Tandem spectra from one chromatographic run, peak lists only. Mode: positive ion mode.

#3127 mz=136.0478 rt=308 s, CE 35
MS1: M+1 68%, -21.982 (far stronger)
136.048 100
91.054 63
119.035 38
134.059 33
105.044 32
82.001 30

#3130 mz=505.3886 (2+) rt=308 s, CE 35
173.461 100
133.085 97
362.221 44
177.111 30
221.137 21
502.520 17
173.472 16
966.609 16
362.723 15
405.588 15
375.606 14
152.131 13
269.136 13
245.586 13

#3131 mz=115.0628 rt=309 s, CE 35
115.063 100
87.074 21
70.065 13
73.047 9
87.068 8
104.073 8

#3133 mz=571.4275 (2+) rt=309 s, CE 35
133.085 100
177.111 45
514.225 39
147.358 24
173.456 23
147.368 22
147.377 21
173.464 20
528.757 19
147.349 17
768.457 17
853.334 17
147.338 16
147.397 16

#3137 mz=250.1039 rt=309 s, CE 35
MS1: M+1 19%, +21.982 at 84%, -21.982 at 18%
114.066 100

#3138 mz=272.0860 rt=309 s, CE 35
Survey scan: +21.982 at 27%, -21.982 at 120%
136.048 100
159.027 58
235.283 13
104.897 9
56.070 9

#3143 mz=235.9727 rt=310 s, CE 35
173.460 100
235.973 25
94.139 18
212.423 17
71.094 17
101.438 16
177.238 16
130.768 16
74.290 15
74.776 15
61.662 15

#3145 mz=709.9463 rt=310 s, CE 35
89.060 100
133.086 54
177.113 32
87.044 27
199.126 13
577.849 12
280.973 12
294.036 11
149.032 10
116.108 10
159.102 10
348.860 10

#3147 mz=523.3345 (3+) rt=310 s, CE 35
133.085 100
177.112 60
221.137 43
173.464 35
1004.451 31
173.457 27
285.393 27
1436.375 26
1088.780 26
741.709 25
420.795 24
406.185 24
347.701 24
357.247 22

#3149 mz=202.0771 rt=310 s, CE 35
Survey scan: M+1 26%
202.077 100
156.137 4
73.892 3
69.907 3

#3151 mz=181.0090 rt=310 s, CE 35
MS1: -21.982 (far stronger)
147.356 100
147.366 90
173.459 89
147.346 76
147.376 63
147.385 58
181.008 57
65.769 51
149.666 46
56.328 44
60.612 43

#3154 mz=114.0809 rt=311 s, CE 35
86.071 100
72.044 31

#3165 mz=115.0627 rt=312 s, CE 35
115.063 100
87.074 30
73.047 21
70.065 12

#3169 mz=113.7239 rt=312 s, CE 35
86.071 100
72.044 54
68.088 12
73.056 11

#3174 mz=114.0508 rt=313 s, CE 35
86.071 100
72.044 42
104.081 9

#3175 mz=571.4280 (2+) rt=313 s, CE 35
133.085 100
173.458 56
177.111 54
173.466 27
221.138 27
199.125 19
645.448 19
594.719 18
439.891 17
727.148 17
134.088 16
902.086 16
276.594 16
235.308 15

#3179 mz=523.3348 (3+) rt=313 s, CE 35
173.459 100
133.085 59
177.112 32
173.469 22
221.138 22
332.262 20
842.976 19
713.470 18
731.272 18
159.511 18
1557.301 17
728.274 17
243.150 16
481.243 16

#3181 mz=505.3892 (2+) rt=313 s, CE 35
173.463 100
133.085 59
177.112 37
362.222 26
173.454 19
221.137 19
223.263 11
266.205 10
794.520 9
772.129 9
227.654 9
200.190 9
151.736 9
189.816 8

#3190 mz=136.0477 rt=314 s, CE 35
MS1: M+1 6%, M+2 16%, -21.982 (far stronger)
136.050 100
91.054 16
109.010 9
62.992 8

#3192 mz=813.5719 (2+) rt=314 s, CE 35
173.465 100
173.456 67
177.111 28
925.075 19
453.693 19
893.006 19
1090.385 18
987.499 18
216.649 18
509.652 18
332.466 18
458.854 17
213.396 17
1206.918 16

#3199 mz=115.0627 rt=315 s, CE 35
115.063 100
70.065 32
87.074 26
73.047 13
105.085 9
86.071 8
87.068 8

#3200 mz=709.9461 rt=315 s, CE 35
89.060 100
133.086 76
177.113 37
87.044 25
289.235 16
166.099 15
383.042 14
518.349 14
281.773 13
628.717 13
143.921 12
133.091 11

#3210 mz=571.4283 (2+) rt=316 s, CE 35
133.085 100
177.111 47
199.626 22
173.458 20
347.785 15
173.465 15
202.102 14
564.317 13
293.165 13
327.030 13
232.465 13
117.091 11
133.358 11
146.121 11

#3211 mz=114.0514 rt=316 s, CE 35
86.071 100
72.044 31
79.973 8
76.952 8

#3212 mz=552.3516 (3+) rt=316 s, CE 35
535.455 100
147.357 57
173.457 44
199.124 41
147.365 39
147.348 35
147.339 29
978.925 28
173.465 28
177.112 28
221.137 27
835.963 27
827.242 26
626.280 26

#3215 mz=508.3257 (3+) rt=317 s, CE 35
173.462 100
133.085 77
491.429 60
177.112 34
173.452 25
221.138 17
543.784 17
222.510 16
541.725 14
259.478 12
187.294 12
200.673 12
159.068 10
144.398 10

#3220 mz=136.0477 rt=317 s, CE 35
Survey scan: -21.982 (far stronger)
136.050 100
118.039 15
91.029 4
91.054 4
108.881 4

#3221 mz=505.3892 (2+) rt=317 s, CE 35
133.085 100
173.458 82
177.111 39
362.221 31
221.138 26
173.468 23
547.329 23
199.124 19
557.133 18
265.166 17
341.340 17
221.640 16
756.729 15
503.301 15

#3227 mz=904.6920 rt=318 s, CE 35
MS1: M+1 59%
133.085 100
379.992 71
720.820 69
664.072 69
737.471 68
174.183 63
177.111 62
281.218 59
117.090 57
135.111 55
180.828 51
103.858 34

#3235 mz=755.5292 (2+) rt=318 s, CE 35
133.085 100
177.111 45
173.461 41
147.354 41
147.345 32
147.364 32
147.373 29
147.337 28
1299.006 26
1057.094 26
434.815 25
280.283 24
917.430 23
509.934 23

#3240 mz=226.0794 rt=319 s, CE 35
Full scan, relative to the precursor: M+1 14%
226.079 100
70.065 56
80.091 52
90.127 50
53.935 46
55.992 46

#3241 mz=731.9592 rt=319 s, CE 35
89.060 100
133.086 97
177.113 45
87.044 17
298.879 14
623.209 14
728.137 13
351.078 12
643.325 12
150.002 12
198.913 11

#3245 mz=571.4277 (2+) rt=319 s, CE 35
133.085 100
173.460 45
177.111 41
437.274 16
221.138 15
428.765 14
949.718 14
604.284 13
885.020 13
1104.439 13
546.993 13
117.090 12
385.367 12
134.089 12

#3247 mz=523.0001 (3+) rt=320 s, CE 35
133.086 100
177.112 70
147.365 42
147.356 35
147.375 34
147.338 33
984.106 31
173.464 31
147.347 27
1083.343 27
509.314 26
503.229 26
1098.430 25
251.835 25

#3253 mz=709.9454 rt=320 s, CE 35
89.060 100
133.086 87
177.113 29
496.271 19
664.460 18
221.139 17
87.044 17
608.397 14
495.270 13
104.859 11
324.206 10
81.931 10
405.030 10
486.253 9

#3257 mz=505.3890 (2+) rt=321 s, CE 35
173.459 100
133.085 82
177.111 30
221.137 30
362.222 15
503.306 15
591.361 15
355.716 13
340.710 13
835.385 12
352.908 10
159.200 10
124.080 10
185.502 10

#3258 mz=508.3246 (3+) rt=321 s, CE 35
173.463 100
133.085 57
491.429 43
177.112 23
221.138 23
239.148 16
1005.292 14
825.889 13
212.259 12
1122.163 12
969.668 12
188.794 12
333.463 11
455.335 11

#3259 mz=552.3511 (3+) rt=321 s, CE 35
535.455 100
177.112 84
221.137 42
147.362 36
147.354 34
199.125 33
173.462 32
283.173 30
147.371 30
147.345 23
467.473 23
966.577 22
147.380 22
680.213 22

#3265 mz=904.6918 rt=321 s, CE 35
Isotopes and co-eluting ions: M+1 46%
133.085 100
479.210 58
806.205 57
355.063 57
262.150 57
383.244 57
147.176 56
829.005 55
174.004 48
155.882 46
167.965 42
146.146 42
109.045 40
119.919 35

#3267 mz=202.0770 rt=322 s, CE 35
202.077 100
80.926 4
62.991 3
169.841 3
62.947 3
107.885 3

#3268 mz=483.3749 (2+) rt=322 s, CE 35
133.085 100
173.457 91
120.080 90
177.112 68
173.467 51
283.175 33
284.179 29
946.167 28
572.069 28
182.082 26
513.780 26
221.636 26
647.128 26
519.900 26

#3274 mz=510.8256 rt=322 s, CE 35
89.059 100
133.085 69
254.960 34
306.877 33
251.047 32
82.916 31

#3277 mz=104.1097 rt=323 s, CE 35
104.107 100
60.081 49
58.065 15
59.073 3

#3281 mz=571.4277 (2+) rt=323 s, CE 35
133.085 100
177.112 43
221.137 26
173.458 24
134.089 23
184.087 18
589.732 16
608.385 16
243.653 15
883.931 15
265.165 14
173.465 13
339.806 13
168.275 13

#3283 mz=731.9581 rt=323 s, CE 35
89.060 100
133.086 71
177.113 33
87.044 27
221.139 22
396.996 15
514.289 14
543.811 13
124.081 13
650.259 12
263.171 12
131.071 12
322.992 11
145.027 11

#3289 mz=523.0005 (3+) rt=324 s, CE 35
133.085 100
173.461 51
147.358 47
199.124 45
177.112 33
147.367 32
1058.919 29
243.151 29
147.349 29
497.222 26
147.330 24
365.721 24
264.183 24
174.862 22

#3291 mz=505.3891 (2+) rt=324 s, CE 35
173.460 100
133.085 52
177.111 32
221.138 13
362.223 11
283.174 10
221.640 9
946.097 9
323.039 9
838.981 9
420.124 9
906.269 8
198.950 8
183.747 7

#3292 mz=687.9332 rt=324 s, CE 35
89.059 100
133.085 57
87.044 28
102.067 13

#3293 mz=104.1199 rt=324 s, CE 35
60.080 100
58.065 25
59.073 7

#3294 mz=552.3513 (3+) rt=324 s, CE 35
535.455 100
173.459 40
177.112 35
491.279 26
1342.312 24
387.926 24
221.136 24
680.746 23
1517.449 22
243.761 22
173.466 22
341.190 22
173.319 20
559.684 20

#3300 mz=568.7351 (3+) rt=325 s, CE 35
173.465 100
173.456 47
551.449 45
370.736 37
1310.639 36
1307.181 33
546.145 32
221.137 31
1310.845 29
290.866 29
377.635 28
213.104 28
343.840 27
158.254 25

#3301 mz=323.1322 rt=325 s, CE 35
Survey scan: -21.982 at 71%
323.132 100
266.930 12
246.123 12
268.073 11
128.061 10
129.878 9

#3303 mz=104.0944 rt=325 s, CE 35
60.080 100
58.065 40
59.073 7

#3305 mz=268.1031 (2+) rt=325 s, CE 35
136.061 100
173.460 21
268.103 8

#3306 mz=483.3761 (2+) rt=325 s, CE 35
133.085 100
173.463 91
120.080 27
377.778 26
159.086 26
226.749 25
283.174 25
251.128 25
258.387 23
308.177 23
153.812 23
266.418 22
190.781 22
178.805 22

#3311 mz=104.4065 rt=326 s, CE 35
60.080 100
58.065 25
59.073 7

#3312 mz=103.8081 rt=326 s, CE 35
60.080 100
58.065 23
59.073 4

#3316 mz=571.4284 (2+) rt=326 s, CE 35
173.465 100
173.456 70
133.085 65
221.138 30
335.029 14
231.021 14
134.089 13
407.311 13
323.875 13
178.114 13
170.920 13
168.772 12
177.111 12
360.142 12

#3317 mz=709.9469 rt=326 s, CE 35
89.060 100
133.086 69
177.113 38
87.044 26
384.441 16
102.067 15
270.155 14
162.818 14
235.917 13
187.208 13

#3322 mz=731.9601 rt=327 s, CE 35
89.060 100
133.086 66
87.044 22
177.113 18
419.792 15
288.713 15
114.942 15
349.993 14
85.063 13

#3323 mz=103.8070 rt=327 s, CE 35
60.080 100
58.065 40
59.073 7

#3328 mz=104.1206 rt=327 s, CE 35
60.080 100
58.065 28
59.073 7

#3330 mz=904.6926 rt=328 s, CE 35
620.346 100
420.063 98
744.078 94
133.086 93
549.208 92
580.317 92
616.548 85
349.275 83
137.903 60
107.920 57
119.080 56
134.104 55
100.127 51

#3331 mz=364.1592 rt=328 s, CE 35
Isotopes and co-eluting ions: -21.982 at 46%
364.159 100
208.105 5
132.065 4
334.164 4
200.799 4
69.996 3
77.091 3
103.936 3
117.065 3

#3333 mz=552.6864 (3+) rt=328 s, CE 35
173.463 100
535.454 81
177.112 72
283.175 50
1138.542 40
795.295 38
528.982 38
204.667 36
313.460 36
1018.896 34
230.576 33
429.678 33
377.652 32
291.672 31

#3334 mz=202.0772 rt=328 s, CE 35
202.077 100
125.830 3
90.874 3
156.199 3
140.180 3
126.015 3

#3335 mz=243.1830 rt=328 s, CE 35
104.107 100
60.081 4
111.952 4
55.927 4
141.868 3

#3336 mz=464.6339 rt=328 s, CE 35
89.059 100
325.734 60
197.250 55
447.014 53
266.873 53

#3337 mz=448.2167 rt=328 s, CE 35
448.216 100
141.837 6
268.865 5
321.147 5
91.042 5
206.083 5
81.943 5
266.108 5

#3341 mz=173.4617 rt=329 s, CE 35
90.046 100
68.067 80
159.932 79
72.015 79

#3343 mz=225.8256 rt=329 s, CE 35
180.200 100
70.065 98

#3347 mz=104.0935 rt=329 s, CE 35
60.081 100
58.065 24
59.073 6

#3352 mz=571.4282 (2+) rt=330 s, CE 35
133.085 100
173.464 95
177.112 31
221.138 28
428.765 25
972.446 24
368.743 19
236.945 19
767.829 18
528.463 18
633.789 18
378.401 18
178.115 16
202.475 16

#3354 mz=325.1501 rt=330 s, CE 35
70.065 100
194.009 19
112.106 16
105.008 15

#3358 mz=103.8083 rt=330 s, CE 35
60.080 100
58.065 25
59.073 6

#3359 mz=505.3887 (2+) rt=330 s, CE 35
133.085 100
221.137 46
362.222 36
199.125 35
177.111 34
496.874 33
173.459 32
965.079 31
833.201 31
417.177 28
425.557 28
779.235 27
370.615 27
887.644 26

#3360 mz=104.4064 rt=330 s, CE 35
60.081 100
58.065 23
59.073 7

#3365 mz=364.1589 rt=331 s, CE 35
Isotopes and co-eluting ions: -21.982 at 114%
364.159 100
346.148 7
208.105 7
319.137 5
263.748 3
248.105 3
284.293 2
274.962 2

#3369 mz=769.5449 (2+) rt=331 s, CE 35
133.085 100
173.459 99
177.111 50
221.137 23
769.547 21
761.534 17
761.037 15
341.341 11
1301.907 11
309.191 11
385.367 9
297.315 9
416.381 8
213.615 8

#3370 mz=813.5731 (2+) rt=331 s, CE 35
173.460 100
177.112 21
813.571 18
1257.900 9
438.165 9
1088.924 9
385.367 9
712.345 8
668.592 8
199.125 8
690.470 8
237.601 8
644.793 8
876.504 8

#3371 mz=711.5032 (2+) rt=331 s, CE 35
173.457 100
133.085 94
177.111 52
173.467 44
221.137 27
313.309 21
703.487 19
1097.794 19
702.993 16
1008.733 15
946.165 14
711.503 13
1370.931 13
199.125 12

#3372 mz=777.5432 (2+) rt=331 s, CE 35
173.458 100
133.085 45
777.554 28
173.467 21
177.112 18
769.535 13
1252.468 11
145.235 9
325.520 9
1179.637 9
572.604 9
293.229 8
175.096 8
170.243 8

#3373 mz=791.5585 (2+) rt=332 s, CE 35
133.085 100
784.049 40
147.360 39
173.463 33
147.351 32
177.111 32
1312.609 27
147.369 26
1493.940 25
732.103 23
1301.931 22
1320.115 21
147.342 21
168.013 20

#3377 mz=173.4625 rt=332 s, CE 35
164.120 100
70.074 95
56.056 90
51.894 80

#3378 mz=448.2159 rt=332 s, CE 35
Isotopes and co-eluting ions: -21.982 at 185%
448.216 100
173.460 15
71.588 4
334.401 4
69.652 4
73.395 4

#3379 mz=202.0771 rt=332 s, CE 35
202.077 100
191.897 4
61.065 3
81.979 3

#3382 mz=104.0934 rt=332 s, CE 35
60.080 100
58.065 30
59.073 5

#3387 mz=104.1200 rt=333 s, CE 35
60.081 100
58.065 24
59.073 6

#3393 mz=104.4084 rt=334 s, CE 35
60.080 100
58.065 26
59.073 6

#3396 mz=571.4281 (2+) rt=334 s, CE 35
173.464 100
133.085 85
177.112 31
173.454 27
221.138 22
199.125 20
428.764 17
117.091 16
437.275 14
697.438 14
141.015 12
276.077 11
391.764 11
160.956 11

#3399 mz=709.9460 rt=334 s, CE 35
89.060 100
133.086 74
177.113 44
87.044 26
664.461 24
221.138 20
361.800 18
307.711 15
508.213 14
138.076 14
248.775 14
305.941 13
193.115 13
100.966 12

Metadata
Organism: Homo sapiens
MS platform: Obitrap ID-X Tribrid
Method: HILIC, positive ESI, metabolomics
Time: 2-10 days (fresh, pre-placement)
Clinical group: deceased body donor
Decomposition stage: Fresh
Material: tibial bone
Dataset: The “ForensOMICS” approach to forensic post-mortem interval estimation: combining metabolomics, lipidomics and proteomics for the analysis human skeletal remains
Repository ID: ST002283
